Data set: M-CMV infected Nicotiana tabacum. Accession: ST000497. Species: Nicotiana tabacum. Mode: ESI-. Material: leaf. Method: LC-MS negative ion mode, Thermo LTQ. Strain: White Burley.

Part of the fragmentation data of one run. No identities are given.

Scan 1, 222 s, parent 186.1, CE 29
strong (>30%): 123.8 146.8 148.0 165.9 166.8 168.0
medium (5-30%): 90.8 91.8 92.8 116.8 122.9 124.9 140.9 145.9

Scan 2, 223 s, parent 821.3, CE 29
strong (>30%): 698.3 803.4
medium (5-30%): 656.4 699.5
weak (<5%): 666.3 771.4 789.4 804.4

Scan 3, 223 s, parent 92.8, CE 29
strong (>30%): 92.8
weak (<5%): 74.0

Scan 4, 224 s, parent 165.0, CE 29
strong (>30%): 120.9 133.0 136.9 147.0 148.9 164.9
medium (5-30%): 73.7 74.8 92.9 100.8 101.7 102.9 136.1 150.0

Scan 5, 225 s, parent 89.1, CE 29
strong (>30%): 88.6

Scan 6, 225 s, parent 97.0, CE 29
strong (>30%): 96.7
weak (<5%): 52.8

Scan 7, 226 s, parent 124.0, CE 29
strong (>30%): 61.8 79.6 123.8
medium (5-30%): 59.7 103.9 104.9
weak (<5%): 77.8

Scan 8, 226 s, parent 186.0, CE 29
strong (>30%): 124.9 146.9 147.8 165.9 166.9 167.9
medium (5-30%): 90.8 91.8 92.9 115.9 121.8 122.8 124.0 140.9

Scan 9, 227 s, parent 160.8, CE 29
strong (>30%): 116.7 130.9 132.9
medium (5-30%): 58.8 70.8 72.8 84.8 88.8 96.8 98.9 100.8 112.8 142.9 160.9

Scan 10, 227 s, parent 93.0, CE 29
strong (>30%): 92.8
medium (5-30%): 91.9

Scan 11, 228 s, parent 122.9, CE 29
strong (>30%): 122.8
medium (5-30%): 77.8
weak (<5%): 59.9 79.9 103.9 105.0 107.9

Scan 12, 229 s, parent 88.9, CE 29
strong (>30%): 88.8
weak (<5%): 76.0

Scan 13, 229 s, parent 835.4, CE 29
strong (>30%): 803.4
medium (5-30%): 771.5 804.4
weak (<5%): 772.5

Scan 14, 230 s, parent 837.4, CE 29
strong (>30%): 803.4 804.4
medium (5-30%): 771.6 772.6 805.4

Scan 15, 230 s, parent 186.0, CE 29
strong (>30%): 123.9 146.9 147.9 165.9 166.9 168.0
medium (5-30%): 90.7 91.8 92.7 115.9 122.9 124.9 140.9 146.0

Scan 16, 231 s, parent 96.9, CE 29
strong (>30%): 96.7
weak (<5%): 52.7 65.9

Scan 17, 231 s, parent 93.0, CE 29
strong (>30%): 92.8
weak (<5%): 72.9

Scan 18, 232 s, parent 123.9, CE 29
strong (>30%): 61.7 79.6 123.9
weak (<5%): 59.8 90.8 103.9 104.9

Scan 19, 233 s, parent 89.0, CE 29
strong (>30%): 88.8
medium (5-30%): 87.8

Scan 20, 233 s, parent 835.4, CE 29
strong (>30%): 771.3 803.4 804.4
medium (5-30%): 727.4 772.4
weak (<5%): 712.5

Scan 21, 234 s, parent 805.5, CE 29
strong (>30%): 773.5 774.5
medium (5-30%): 682.4 729.4
weak (<5%): 650.3 730.5

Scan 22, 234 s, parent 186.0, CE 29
strong (>30%): 146.9 147.9 165.8 166.9 168.0
medium (5-30%): 90.8 91.8 92.9 122.8 123.9 124.8 140.4 141.1 145.9

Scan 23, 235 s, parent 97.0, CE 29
strong (>30%): 96.6
weak (<5%): 52.7

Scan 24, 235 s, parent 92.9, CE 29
strong (>30%): 92.7
weak (<5%): 60.0 73.9

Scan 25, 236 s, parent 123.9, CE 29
strong (>30%): 61.7 79.7 123.8
medium (5-30%): 79.0 104.7
weak (<5%): 59.8 90.9 92.0 92.9 103.7

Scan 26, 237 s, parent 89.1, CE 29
strong (>30%): 88.7
medium (5-30%): 87.8

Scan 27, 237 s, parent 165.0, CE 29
strong (>30%): 148.8
medium (5-30%): 73.7 74.8 86.9 92.8 100.9 120.9 133.0 136.6 146.9 149.9 164.9
weak (<5%): 101.8 135.4

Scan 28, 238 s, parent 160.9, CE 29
strong (>30%): 116.8 130.9 132.7
medium (5-30%): 58.8 72.8 88.9 96.8 98.9 100.8 112.7 114.8 115.9 142.9 160.8

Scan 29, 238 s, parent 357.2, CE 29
strong (>30%): 241.0
medium (5-30%): 242.0
weak (<5%): 237.1 357.4

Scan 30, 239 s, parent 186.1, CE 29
strong (>30%): 123.9 124.9 146.9 148.0 166.0 166.9 168.0
medium (5-30%): 90.7 91.7 92.8 115.8 123.0 140.9 146.1

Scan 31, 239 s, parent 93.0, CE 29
strong (>30%): 92.7
medium (5-30%): 92.0

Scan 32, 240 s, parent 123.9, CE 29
strong (>30%): 61.7 79.6 123.8
medium (5-30%): 59.7 90.8 104.8
weak (<5%): 91.8

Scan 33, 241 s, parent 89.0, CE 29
strong (>30%): 88.8
medium (5-30%): 87.9

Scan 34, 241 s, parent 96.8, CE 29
strong (>30%): 96.8
weak (<5%): 52.8

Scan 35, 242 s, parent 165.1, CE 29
strong (>30%): 73.8 101.8 120.9 132.8 135.7 136.8 146.9 149.0 164.8
medium (5-30%): 74.8 92.7 100.9 103.0 133.8

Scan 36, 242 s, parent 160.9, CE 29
strong (>30%): 116.8 130.9 132.8
medium (5-30%): 58.8 72.8 88.7 96.8 98.9 100.8 112.8 114.7 130.1 142.9 160.9

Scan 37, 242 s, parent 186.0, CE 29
strong (>30%): 123.9 124.9 141.0 147.0 147.9 165.9 167.0 167.9
medium (5-30%): 90.9 91.8 92.8 116.0 121.9 122.8

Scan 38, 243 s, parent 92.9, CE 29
strong (>30%): 92.8
weak (<5%): 72.9 73.9

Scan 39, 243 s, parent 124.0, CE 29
strong (>30%): 61.7 79.5 123.9
medium (5-30%): 59.6 90.8 104.9
weak (<5%): 60.8 96.9 105.8

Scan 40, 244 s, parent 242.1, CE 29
strong (>30%): 181.1 225.0
medium (5-30%): 226.1
weak (<5%): 182.1

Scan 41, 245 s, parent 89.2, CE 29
strong (>30%): 88.8
medium (5-30%): 87.9

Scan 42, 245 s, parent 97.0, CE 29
strong (>30%): 96.8
weak (<5%): 52.8

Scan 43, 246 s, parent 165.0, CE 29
strong (>30%): 92.8 121.0 132.9 137.0 146.9 148.7 165.0
medium (5-30%): 73.8 74.9 86.8 100.8 101.8 136.0 149.8

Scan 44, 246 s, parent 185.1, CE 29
strong (>30%): 141.0 146.9 148.1 165.9 166.8 185.0
medium (5-30%): 88.9 92.0 115.9 121.8 122.9 139.9 146.0 164.9

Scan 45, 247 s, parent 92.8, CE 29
strong (>30%): 92.7
weak (<5%): 60.9

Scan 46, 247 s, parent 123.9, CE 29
strong (>30%): 61.8 79.5 123.8
medium (5-30%): 59.7 90.8 104.8
weak (<5%): 58.8

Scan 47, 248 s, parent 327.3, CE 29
strong (>30%): 171.0 291.2
medium (5-30%): 172.0 201.0 211.2 221.0 229.2 239.0 247.1 292.2 308.5 309.2 310.1
weak (<5%): 209.0

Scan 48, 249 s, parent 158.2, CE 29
strong (>30%): 158.2
medium (5-30%): 157.2

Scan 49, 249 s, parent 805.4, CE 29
strong (>30%): 773.4
medium (5-30%): 774.4
weak (<5%): 682.3

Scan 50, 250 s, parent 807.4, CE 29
strong (>30%): 773.5 774.4
medium (5-30%): 775.4
weak (<5%): 682.4

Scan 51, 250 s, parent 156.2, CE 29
strong (>30%): 112.6 124.9 137.7 139.0
medium (5-30%): 93.9 124.1 126.9 128.0 129.0

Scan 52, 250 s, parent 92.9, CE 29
strong (>30%): 92.8
weak (<5%): 60.0 72.9

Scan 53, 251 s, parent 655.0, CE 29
strong (>30%): 327.3

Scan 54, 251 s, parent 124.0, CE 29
strong (>30%): 61.8 79.9 123.9
medium (5-30%): 79.2 90.6 104.8
weak (<5%): 59.7

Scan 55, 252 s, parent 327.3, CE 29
strong (>30%): 171.0 211.0 229.1 291.1 309.2
medium (5-30%): 201.1 209.2 221.1 230.2 239.0 247.1 273.2 292.3 310.1

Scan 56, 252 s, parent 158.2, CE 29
strong (>30%): 158.1
medium (5-30%): 157.1

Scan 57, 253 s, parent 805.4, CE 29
strong (>30%): 772.4 773.3 774.3
medium (5-30%): 682.3 729.4 730.4
weak (<5%): 650.4 651.4 683.4 728.7

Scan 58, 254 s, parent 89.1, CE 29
strong (>30%): 88.8
medium (5-30%): 87.9

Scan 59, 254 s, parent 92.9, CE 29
strong (>30%): 92.8
medium (5-30%): 91.8

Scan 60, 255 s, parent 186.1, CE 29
strong (>30%): 123.9 125.1 141.0 147.0 147.9 166.0 167.0 168.0
medium (5-30%): 91.7 92.8 115.9 122.9 146.1 154.8

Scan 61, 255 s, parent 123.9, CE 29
strong (>30%): 61.7 79.7 123.8
medium (5-30%): 59.9 104.9
weak (<5%): 90.5 92.9 96.8

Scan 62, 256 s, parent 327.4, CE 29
strong (>30%): 171.0 291.2 309.3
medium (5-30%): 172.1 183.0 201.1 211.1 213.1 229.1 239.1 273.0 292.3 308.3 310.3

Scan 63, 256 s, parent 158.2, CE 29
strong (>30%): 158.1
medium (5-30%): 157.2

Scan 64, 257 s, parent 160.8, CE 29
strong (>30%): 116.7 130.9 160.9
medium (5-30%): 72.8 82.8 84.9 88.9 96.8 100.7 112.9 130.3 132.2 132.9 142.8

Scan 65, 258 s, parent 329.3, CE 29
strong (>30%): 183.1 311.3
medium (5-30%): 145.0 195.0 293.4 312.3
weak (<5%): 184.0 212.9

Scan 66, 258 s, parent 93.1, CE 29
strong (>30%): 92.7
medium (5-30%): 91.7

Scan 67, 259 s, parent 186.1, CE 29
strong (>30%): 123.8 125.0 147.0 148.0 166.0 166.9 168.0
medium (5-30%): 90.9 91.8 92.8 115.9 122.9 140.9 145.9

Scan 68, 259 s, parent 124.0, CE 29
strong (>30%): 61.8 79.6 124.0
medium (5-30%): 59.8 90.7 104.9
weak (<5%): 78.0 96.7 104.1

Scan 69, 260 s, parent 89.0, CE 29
strong (>30%): 88.8
weak (<5%): 71.0

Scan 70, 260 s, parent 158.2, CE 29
strong (>30%): 158.0
medium (5-30%): 157.0

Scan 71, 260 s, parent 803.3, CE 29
strong (>30%): 771.4 772.4
medium (5-30%): 727.3
weak (<5%): 728.4

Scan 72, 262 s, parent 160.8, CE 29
strong (>30%): 116.8 130.9 132.8
medium (5-30%): 58.8 70.8 72.8 88.8 96.9 99.0 100.8 112.9 114.7 142.9 160.9

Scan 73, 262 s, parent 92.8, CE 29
strong (>30%): 92.8
weak (<5%): 72.0 73.0

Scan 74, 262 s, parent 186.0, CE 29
strong (>30%): 124.0 124.9 146.9 148.0 165.9 167.0 168.0
medium (5-30%): 90.8 91.7 92.9 115.9 121.9 140.9 145.9

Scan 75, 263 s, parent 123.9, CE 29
strong (>30%): 61.7 79.2 79.8 123.9
medium (5-30%): 59.8 90.7 96.8 104.2 104.9
weak (<5%): 91.9 94.7

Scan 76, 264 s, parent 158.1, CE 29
strong (>30%): 158.1
weak (<5%): 113.0

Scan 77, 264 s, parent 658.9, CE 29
strong (>30%): 329.2

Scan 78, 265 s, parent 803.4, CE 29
strong (>30%): 771.4
medium (5-30%): 772.4

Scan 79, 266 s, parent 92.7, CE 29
strong (>30%): 92.9
medium (5-30%): 91.9

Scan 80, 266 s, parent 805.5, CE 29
strong (>30%): 772.4
medium (5-30%): 771.4 773.4

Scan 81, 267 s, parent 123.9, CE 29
strong (>30%): 61.7 79.5 123.8
medium (5-30%): 59.7 90.7 104.8
weak (<5%): 94.7

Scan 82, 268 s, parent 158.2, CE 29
strong (>30%): 158.0
medium (5-30%): 157.0

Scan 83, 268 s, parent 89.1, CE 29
strong (>30%): 88.7
weak (<5%): 70.9 75.0 76.0

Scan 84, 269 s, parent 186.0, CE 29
strong (>30%): 123.9 124.7 146.9 147.9 165.8 166.9 167.8
medium (5-30%): 90.9 91.9 92.9 121.7 122.7 140.9 145.7

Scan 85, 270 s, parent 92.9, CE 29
strong (>30%): 92.8
weak (<5%): 72.9

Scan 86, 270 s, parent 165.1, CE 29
strong (>30%): 92.9 101.8 120.9 133.0 136.0 136.9 147.0 148.8 164.9
medium (5-30%): 73.7 74.8 100.9 102.7 131.8

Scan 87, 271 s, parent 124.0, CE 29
strong (>30%): 61.6 79.7 123.8
medium (5-30%): 59.8 80.8 90.6 96.9 104.9
weak (<5%): 103.8

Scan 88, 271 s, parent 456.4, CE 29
strong (>30%): 340.3 341.2 412.3
medium (5-30%): 297.3 342.3 413.5
weak (<5%): 131.9 438.1 439.3

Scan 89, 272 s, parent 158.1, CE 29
strong (>30%): 158.0
medium (5-30%): 157.0

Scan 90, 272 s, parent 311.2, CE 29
strong (>30%): 267.2 293.0
medium (5-30%): 268.2 294.1

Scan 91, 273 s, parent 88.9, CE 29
strong (>30%): 88.8
medium (5-30%): 88.0
